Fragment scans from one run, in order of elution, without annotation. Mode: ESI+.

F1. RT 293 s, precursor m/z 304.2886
133.0966; 53
145.1233; 47
161.1390; 49
177.9849; 51
205.0187; 58
214.1043; 56
256.2629; 100
277.2186; 49
287.2114; 49
294.0647; 49

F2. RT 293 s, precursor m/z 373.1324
186.0473; 11
191.0568; 11
218.1554; 9
225.0541; 15
227.0724; 10
228.1276; 9
265.0671; 10
343.0827; 18
358.0946; 14
373.1270; 100

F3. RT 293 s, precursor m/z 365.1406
93.0706; 100
105.0690; 96
117.0707; 83
161.0885; 83
191.1063; 83
207.1021; 83
231.1011; 87
285.2739; 87
286.9991; 91
363.2122; 96

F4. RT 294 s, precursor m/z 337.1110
138.9792; 53
143.1160; 58
202.1140; 60
237.0659; 55
257.1609; 53
261.2323; 50
286.1341; 70
301.2505; 50
322.2117; 53
335.2187; 100

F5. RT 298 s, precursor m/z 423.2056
171.1402; 10
185.1184; 5
225.1436; 7
233.1548; 5
249.0042; 4
276.6992; 4
336.1884; 4
417.1195; 4
421.2606; 10
423.1998; 100

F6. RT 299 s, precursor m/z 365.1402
240.0909; 5
263.0802; 5
265.1384; 5
291.1230; 5
322.0183; 6
329.2294; 8
348.2563; 6
363.1738; 11
363.2210; 13
365.1351; 100

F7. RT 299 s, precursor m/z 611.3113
133.0842; 5
163.1186; 5
193.0157; 5
227.1280; 9
266.1818; 5
267.1493; 6
298.1049; 5
424.2009; 5
609.3314; 10
611.3051; 100

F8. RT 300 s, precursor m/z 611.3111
213.1164; 4
215.1197; 4
227.1285; 6
230.1290; 5
543.5004; 4
573.3184; 5
579.2602; 6
597.3517; 4
609.2761; 5
611.3055; 100

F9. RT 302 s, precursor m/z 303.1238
117.9976; 6
129.0548; 16
147.0616; 9
185.1164; 22
211.1445; 6
215.1231; 7
227.1228; 6
271.1913; 19
289.1958; 9
303.1203; 100

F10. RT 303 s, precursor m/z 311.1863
138.0884; 8
145.0993; 5
151.1092; 6
152.0638; 5
213.0555; 6
243.0946; 6
270.1800; 5
275.2111; 6
293.2074; 6
311.1819; 100

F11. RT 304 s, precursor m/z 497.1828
127.1102; 9
209.1166; 33
211.2080; 8
305.1280; 12
315.2860; 10
376.7420; 8
452.1281; 9
483.3186; 8
495.3044; 10
497.1797; 100

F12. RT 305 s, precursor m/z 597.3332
227.1250; 34
319.2022; 25
337.1038; 49
415.2363; 37
475.1959; 28
476.2007; 28
579.2720; 46
594.3251; 27
595.1277; 23
595.3427; 100

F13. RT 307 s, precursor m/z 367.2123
163.1120; 8
204.0888; 8
243.0947; 5
251.2302; 5
265.1188; 7
300.9745; 7
324.2089; 5
326.0874; 5
365.1359; 100
367.2088; 13

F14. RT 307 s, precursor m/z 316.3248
83.9295; 49
121.0688; 57
123.1113; 47
137.0942; 47
149.0584; 100
150.0610; 79
169.1093; 60
269.0862; 55
279.2361; 66
309.6873; 55

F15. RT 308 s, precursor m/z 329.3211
149.0611; 9
167.1450; 5
170.8954; 5
208.0817; 5
248.8975; 5
268.2639; 100
269.0601; 6
269.2669; 16
327.0768; 9
329.3163; 29

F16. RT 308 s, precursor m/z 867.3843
268.2632; 9
437.1933; 7
453.1672; 100
454.1723; 29
455.1671; 17
456.1682; 5

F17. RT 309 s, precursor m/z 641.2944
175.0423; 16
233.0763; 62
236.0965; 18
242.0780; 20
300.1082; 25
301.1143; 16
434.1855; 100
434.6857; 45
435.1846; 22
639.3088; 16

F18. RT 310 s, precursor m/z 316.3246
105.0323; 8
106.0866; 4
149.0583; 17
149.1287; 4
152.1104; 4
179.1565; 4
220.0978; 4
269.2703; 4
279.2290; 5
316.3212; 100

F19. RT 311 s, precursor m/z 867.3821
453.1667; 100
454.1691; 30
454.2385; 5
455.1673; 12

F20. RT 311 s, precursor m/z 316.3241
105.0336; 10
106.0911; 5
107.0900; 5
110.1045; 5
121.0120; 4
149.0589; 17
241.0807; 5
269.1483; 5
279.1386; 5
316.3205; 100

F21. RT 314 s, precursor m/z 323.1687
145.0658; 11
156.1509; 10
185.0986; 17
230.1369; 12
243.1019; 9
295.0952; 8
321.1104; 100
321.2018; 61
321.3301; 8
323.1698; 40

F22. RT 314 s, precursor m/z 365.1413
98.0436; 62
111.0369; 65
131.0836; 57
175.1029; 57
187.1119; 68
249.1360; 100
324.2055; 59
338.1964; 73
342.2082; 59
363.1527; 86

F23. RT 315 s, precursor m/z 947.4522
275.0878; 4
301.0817; 4
437.1973; 17
438.1952; 9
447.1598; 8
533.2369; 100
534.2410; 20
535.2393; 8
536.2454; 5
945.3670; 5

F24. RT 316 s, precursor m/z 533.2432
262.0751; 54
303.1967; 52
324.1805; 52
368.6704; 61
372.1409; 52
375.2463; 54
425.2270; 54
465.0282; 50
531.2769; 57
531.3395; 100

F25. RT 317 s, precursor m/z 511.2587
129.0886; 19
175.0018; 19
176.0064; 17
261.0758; 71
262.0800; 22
266.2085; 100
321.0925; 14
407.1700; 21
409.1747; 12
493.2375; 23

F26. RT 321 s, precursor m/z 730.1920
105.0340; 9
149.0619; 23
160.9910; 12
197.0087; 9
413.2759; 13
416.0636; 59
417.0673; 17
434.0753; 100
436.0811; 12
730.1964; 10

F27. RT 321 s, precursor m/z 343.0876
105.0333; 100
149.0594; 83
163.0757; 29
204.9701; 11
212.9867; 15
265.0140; 26
266.0070; 13
267.0150; 15
283.0263; 27
343.0834; 72

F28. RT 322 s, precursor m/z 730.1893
105.0324; 22
149.0593; 34
197.0100; 16
215.0229; 19
285.0791; 15
337.0981; 13
416.0632; 94
417.0707; 27
434.0753; 100
435.0751; 54

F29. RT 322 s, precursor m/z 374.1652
105.0333; 15
149.0602; 100
150.0629; 13

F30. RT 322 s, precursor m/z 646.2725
105.0333; 6
149.0600; 36
315.1226; 16
316.1259; 4
337.1055; 100

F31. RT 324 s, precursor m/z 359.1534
105.0330; 23
106.0396; 7
129.0564; 5
149.0602; 100
150.0625; 14
163.0744; 37
163.1001; 4
164.0787; 5
201.1146; 4

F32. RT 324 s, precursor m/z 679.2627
124.0800; 11
187.0221; 10
300.2197; 9
337.1054; 56
338.1103; 22
365.1352; 100
365.2159; 9
366.1396; 20
381.1309; 11
555.0511; 9

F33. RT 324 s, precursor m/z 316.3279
105.0338; 32
106.0379; 6
149.0598; 100
150.0627; 15

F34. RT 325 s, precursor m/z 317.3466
105.0333; 26
149.0606; 100
150.0619; 19

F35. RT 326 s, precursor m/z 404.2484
107.0481; 23
135.0818; 24
161.0974; 14
189.0670; 10
191.1070; 84
192.1099; 16
201.1482; 14
237.1481; 100
238.1529; 37
245.1384; 14

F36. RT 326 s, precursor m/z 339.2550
337.1048; 100
337.2321; 6
339.2499; 43

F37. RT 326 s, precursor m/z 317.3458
105.0331; 41
107.0839; 12
119.0126; 10
129.0533; 20
149.0591; 100
150.0645; 43
165.1232; 9
245.2250; 9
263.2345; 18
263.2770; 10

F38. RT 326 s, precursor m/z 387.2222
115.0552; 13
135.0796; 9
145.0656; 13
147.0796; 9
148.0818; 9
173.0966; 27
191.1068; 100
192.1097; 9
237.1470; 29
238.1515; 14

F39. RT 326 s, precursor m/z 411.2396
246.0557; 4
389.2008; 6
394.2957; 5
409.1978; 100
409.3412; 5

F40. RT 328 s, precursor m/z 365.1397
129.0677; 5
135.0811; 9
174.1675; 5
212.1423; 5
268.1641; 5
280.2258; 5
282.2463; 5
308.0590; 5
341.7007; 5
365.1367; 100

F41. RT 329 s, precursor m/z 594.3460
127.1124; 5
291.1391; 6
311.1258; 30
312.1247; 5
335.2198; 8
336.2305; 5
337.1053; 100
337.2352; 8
338.1061; 20
339.1080; 5

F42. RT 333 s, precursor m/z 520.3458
123.0436; 5
125.0002; 25
149.0670; 7
163.0248; 5
184.0724; 100
185.0763; 10
337.2736; 7
338.2844; 8
507.4918; 8
518.3096; 8

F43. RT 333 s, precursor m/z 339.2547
92.0588; 6
109.1014; 5
147.1229; 5
156.1460; 7
179.1434; 5
199.1544; 6
335.8570; 5
337.1052; 95
337.2368; 14
339.2498; 100

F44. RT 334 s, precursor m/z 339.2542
136.1207; 7
200.0814; 6
245.0577; 6
279.1965; 7
322.2576; 7
323.1219; 7
337.1038; 100
337.2419; 13
337.2758; 12
339.2503; 15

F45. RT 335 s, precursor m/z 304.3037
97.9629; 46
113.0615; 96
134.1032; 50
199.0646; 54
204.0890; 48
212.2377; 100
230.1562; 54
262.0075; 57
274.1553; 50
299.9065; 52

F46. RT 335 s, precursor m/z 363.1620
158.9208; 6
163.0731; 12
164.0802; 12
175.1485; 5
209.1558; 8
284.0932; 6
325.1370; 8
360.1123; 5
361.2343; 7
363.1567; 100

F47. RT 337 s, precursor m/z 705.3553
255.1118; 49
339.7263; 19
341.1954; 45
342.1946; 35
365.1352; 100
458.1934; 23
464.2736; 21
619.2755; 34
666.3367; 21
667.4097; 21

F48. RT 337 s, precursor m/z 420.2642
129.0906; 100
130.0942; 11
155.1017; 8
257.1416; 16
275.1431; 7
343.2125; 24
344.2174; 8
400.7727; 7
403.2456; 15
404.2306; 8

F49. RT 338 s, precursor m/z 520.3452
104.1078; 18
105.0348; 12
125.0022; 11
138.1368; 7
163.0705; 8
184.0737; 25
261.1522; 7
337.2695; 7
502.3349; 11
520.3387; 100

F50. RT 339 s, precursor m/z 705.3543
117.0686; 7
133.0806; 11
317.2022; 7
365.1343; 31
446.7246; 7
477.8095; 7
533.2017; 11
570.3407; 7
620.2349; 8
705.3458; 100

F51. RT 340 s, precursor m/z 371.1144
91.0535; 12
129.0572; 23
134.0963; 14
155.0163; 100
182.0633; 28
198.0612; 10
227.1964; 12
354.0834; 75
355.0873; 13
356.0786; 14

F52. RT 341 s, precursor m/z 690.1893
228.1996; 5
337.1049; 100
338.1113; 41
339.1113; 12
365.1329; 6
377.0699; 7
455.2812; 10
526.7275; 5
547.2144; 6
635.3531; 7

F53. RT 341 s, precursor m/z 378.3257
149.0558; 7
193.1316; 8
200.1008; 7
223.8090; 7
267.1606; 7
305.1104; 7
332.6869; 7
341.2671; 7
372.1904; 7
376.0641; 100

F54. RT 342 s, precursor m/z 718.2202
153.0583; 9
227.2062; 21
275.0876; 9
349.2131; 10
365.1364; 100
365.1882; 19
366.1373; 21
367.0864; 14
710.9633; 14
711.9518; 10

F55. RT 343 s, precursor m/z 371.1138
91.0534; 8
93.0699; 9
155.0157; 100
182.0624; 31
186.0231; 8
198.0560; 26
237.2468; 8
354.0808; 73
355.0856; 12
356.0803; 11

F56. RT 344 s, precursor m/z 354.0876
91.0535; 13
106.0651; 7
113.0974; 5
134.0949; 5
154.0335; 6
155.0160; 100
156.0198; 13
182.0627; 12
195.1207; 8
295.1736; 5

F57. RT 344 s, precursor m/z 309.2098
123.0441; 13
125.0912; 9
193.1232; 100
194.1253; 21
195.1285; 10
243.1720; 9
265.2160; 9
275.2062; 14
291.1997; 14
292.1993; 9

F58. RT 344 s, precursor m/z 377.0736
109.1034; 9
158.0122; 10
163.1110; 10
227.9325; 10
263.0350; 9
348.0305; 14
355.1230; 9
357.1754; 11
367.2553; 12
377.0694; 100

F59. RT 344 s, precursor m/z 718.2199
97.1087; 8
105.0323; 8
148.1253; 10
227.2020; 14
271.0106; 8
365.1364; 100
366.1375; 33
367.7698; 8
711.4605; 17
713.9230; 17

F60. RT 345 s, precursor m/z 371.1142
91.0564; 6
154.0325; 5
155.0164; 100
155.1115; 5
156.0194; 8
157.0099; 7
182.0626; 31
183.0668; 7
354.0828; 59
355.0872; 17

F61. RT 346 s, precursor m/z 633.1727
227.2018; 5
307.0945; 100
308.0971; 12
309.1009; 5
349.0596; 50
350.0654; 12

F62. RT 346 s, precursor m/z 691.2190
227.2032; 9
327.0783; 8
349.0533; 8
363.2466; 4
365.0341; 13
365.1350; 100
365.2226; 8
366.0325; 10
366.1426; 21
367.1413; 8

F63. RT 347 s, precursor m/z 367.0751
152.0623; 14
187.0283; 5
215.0290; 8
233.0346; 5
251.0465; 5
327.0782; 100
328.0808; 20
349.0625; 7
364.0645; 9
365.1317; 9

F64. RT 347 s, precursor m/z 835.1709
346.0514; 24
355.0565; 34
364.0621; 57
373.0659; 32
509.0862; 62
509.5883; 37
518.0929; 26
672.1222; 100
672.6234; 81
673.1250; 35

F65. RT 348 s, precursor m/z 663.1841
327.0791; 15
337.1047; 100
337.1835; 9
338.1059; 30
465.0378; 13
503.1172; 12
510.0992; 31
510.6021; 12
511.1001; 14
511.5923; 9

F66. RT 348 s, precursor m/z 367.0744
152.0625; 8
215.0257; 6
327.0795; 100
328.0805; 27
349.0580; 9
355.0569; 5
364.0629; 7
365.1337; 12

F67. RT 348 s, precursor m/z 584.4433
227.1271; 11
227.2015; 8
261.1094; 100
262.1101; 10
327.0805; 27
340.3485; 12
360.3019; 8
416.3644; 8
576.4239; 13
584.4353; 47

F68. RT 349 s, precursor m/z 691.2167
227.2010; 16
337.1049; 72
338.1033; 11
357.0117; 10
365.1357; 100
366.1384; 43
367.1468; 9
537.8326; 9
671.3945; 11
689.3889; 10

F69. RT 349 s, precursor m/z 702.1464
227.1269; 12
227.1997; 46
228.2043; 14
327.0807; 9
349.0604; 14
376.0638; 100
377.0660; 28
378.0591; 30
699.9255; 19
700.4460; 17

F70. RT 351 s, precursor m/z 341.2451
105.0319; 20
137.0966; 14
138.0887; 40
149.1312; 9
152.0688; 18
163.0751; 35
327.0786; 79
339.1096; 10
339.2905; 10
341.2419; 100

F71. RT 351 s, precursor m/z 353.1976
155.0164; 6
179.1140; 4
195.1229; 11
233.1032; 4
236.0294; 5
279.2283; 7
303.7646; 5
331.1368; 4
351.2223; 8
353.1942; 100

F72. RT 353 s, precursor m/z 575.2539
129.0939; 13
141.1676; 17
177.1142; 15
200.1262; 12
313.2721; 36
365.1382; 20
555.4149; 12
572.4353; 24
573.4474; 21
575.2481; 100

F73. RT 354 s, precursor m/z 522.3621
124.9994; 18
139.0754; 11
184.0725; 100
185.0764; 17
339.2879; 17
362.1271; 14
516.8683; 8
520.3298; 12
520.8256; 9
522.3557; 63

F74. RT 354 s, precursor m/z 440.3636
133.0864; 29
177.1125; 32
185.1889; 13
229.2141; 19
273.2416; 11
283.1754; 40
284.1805; 9
423.3318; 100
424.3341; 24
440.3575; 16

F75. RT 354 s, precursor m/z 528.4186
133.0846; 14
177.1142; 8
221.1404; 12
229.2164; 15
230.2183; 7
265.1651; 8
273.2434; 15
371.2286; 9
511.3850; 100
512.3888; 24

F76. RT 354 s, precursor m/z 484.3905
133.0862; 27
177.1138; 14
185.1912; 10
229.2150; 21
273.2415; 15
327.2017; 28
467.3579; 100
468.3639; 27
469.3665; 10
484.3846; 57

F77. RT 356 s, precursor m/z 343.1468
105.0344; 30
163.0751; 100
164.0800; 15
327.0779; 8

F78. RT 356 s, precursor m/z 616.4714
133.0831; 24
177.1127; 28
229.2156; 31
252.0723; 23
273.2389; 29
300.2024; 23
366.1448; 22
599.4357; 100
600.4308; 41
610.9511; 25

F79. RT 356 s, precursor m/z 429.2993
131.0402; 8
141.0908; 11
142.9780; 8
182.1114; 13
196.0923; 9
221.2258; 8
240.9796; 13
280.1991; 10
420.8185; 8
429.2930; 100

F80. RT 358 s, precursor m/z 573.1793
155.1091; 15
177.1133; 10
227.1313; 9
337.1034; 21
365.1327; 9
383.2504; 12
399.2365; 10
553.3333; 17
566.9350; 9
573.1741; 100

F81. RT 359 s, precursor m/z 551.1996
105.0332; 27
149.0600; 100
150.0642; 15
193.0850; 37
194.0885; 7
341.1037; 15
402.2626; 7
527.0048; 9
544.9124; 10
549.3797; 8

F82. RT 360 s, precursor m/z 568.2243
105.0350; 13
117.0901; 8
149.0603; 100
150.0623; 6
181.1312; 7
193.0850; 39
337.7834; 8
341.1025; 53
342.1043; 13
551.1964; 6

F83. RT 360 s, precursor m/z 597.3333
115.0787; 4
144.0785; 4
149.0632; 4
157.1263; 5
193.1318; 4
273.2047; 4
289.1115; 4
327.2555; 4
579.2816; 4
597.3256; 100

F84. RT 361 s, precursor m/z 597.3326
105.0363; 3
163.1185; 3
227.2034; 3
244.1619; 3
309.2395; 3
357.1301; 3
561.2674; 5
579.2722; 6
580.2698; 5
597.3253; 100

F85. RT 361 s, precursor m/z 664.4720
177.1225; 27
233.1869; 24
277.2185; 22
365.1364; 100
366.1405; 25
374.1145; 22
404.3188; 20
492.2538; 25
647.4379; 43
648.4431; 46

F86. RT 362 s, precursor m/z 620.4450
119.0850; 10
121.0666; 11
133.0863; 9
146.0804; 8
233.1902; 14
277.2128; 8
603.4119; 13
604.4069; 7
604.4185; 11
620.4387; 100

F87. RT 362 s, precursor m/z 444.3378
105.0331; 10
209.1152; 16
227.1264; 13
277.2128; 9
293.0287; 13
315.1794; 100
316.1880; 11
322.2391; 14
427.3050; 56
428.3100; 29

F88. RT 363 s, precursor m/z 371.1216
105.0332; 66
106.0373; 9
163.0756; 100
164.0820; 9
193.9806; 8
310.0941; 8
368.1450; 10
369.1183; 12
369.1492; 9
371.1165; 37

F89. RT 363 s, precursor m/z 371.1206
105.0339; 63
163.0758; 100
164.0806; 17
190.9971; 6
253.0142; 7
295.0508; 8
310.1031; 10
368.1438; 12
369.2211; 10
369.2723; 7

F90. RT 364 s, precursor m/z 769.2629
105.0341; 12
106.0371; 8
160.9841; 11
163.0753; 20
179.0062; 14
392.2648; 9
427.1079; 100
428.1116; 36
429.1058; 26
445.1229; 31

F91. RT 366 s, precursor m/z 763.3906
105.0333; 4
146.9820; 5
221.0537; 5
321.1416; 9
365.1362; 16
366.1402; 10
421.2328; 100
422.2342; 27
423.2351; 6
437.0960; 6

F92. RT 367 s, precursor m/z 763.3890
321.1427; 4
365.1358; 13
421.2327; 100
422.2356; 18

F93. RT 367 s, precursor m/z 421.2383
109.0286; 7
129.0881; 6
183.0414; 7
205.9364; 7
305.2182; 8
309.1313; 7
321.1454; 11
396.7709; 7
419.1398; 6
421.2323; 100

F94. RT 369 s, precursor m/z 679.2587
129.0923; 11
244.1090; 7
246.2290; 8
337.1046; 34
338.1018; 10
339.2626; 7
343.2186; 8
365.1357; 100
366.1411; 26
367.1408; 7

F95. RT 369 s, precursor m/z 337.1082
113.1100; 8
143.1016; 8
245.2348; 7
261.0458; 8
291.1872; 7
299.0562; 8
327.1472; 7
335.1245; 11
335.2148; 10
337.1051; 100

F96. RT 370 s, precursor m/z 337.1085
115.9525; 35
149.1383; 32
150.0648; 33
163.0727; 35
175.1527; 32
207.0704; 30
268.2680; 32
308.0552; 32
335.1240; 100
335.2119; 37

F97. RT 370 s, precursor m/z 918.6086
227.2007; 77
321.9287; 21
341.9364; 23
433.9416; 22
545.9569; 17
563.9656; 17
565.9634; 36
677.9719; 65
789.9860; 74
918.6020; 100

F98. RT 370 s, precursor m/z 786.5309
109.0991; 6
133.0879; 11
213.0929; 6
227.1999; 100
228.2043; 29
287.1868; 6
574.9072; 6
769.4926; 15
770.4995; 12
786.5228; 94

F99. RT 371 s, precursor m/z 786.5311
133.0842; 14
163.0016; 9
226.9427; 9
227.2015; 100
228.2032; 16
315.2467; 9
703.4097; 10
769.4989; 18
770.4968; 13
786.5193; 81

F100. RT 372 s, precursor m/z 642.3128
149.0228; 24
205.0871; 33
206.0893; 8
239.0721; 7
313.1429; 67
314.1450; 11
335.1252; 100
488.1886; 5

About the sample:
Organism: Homo sapiens
Acquired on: maXis
Material: skin swab
Project: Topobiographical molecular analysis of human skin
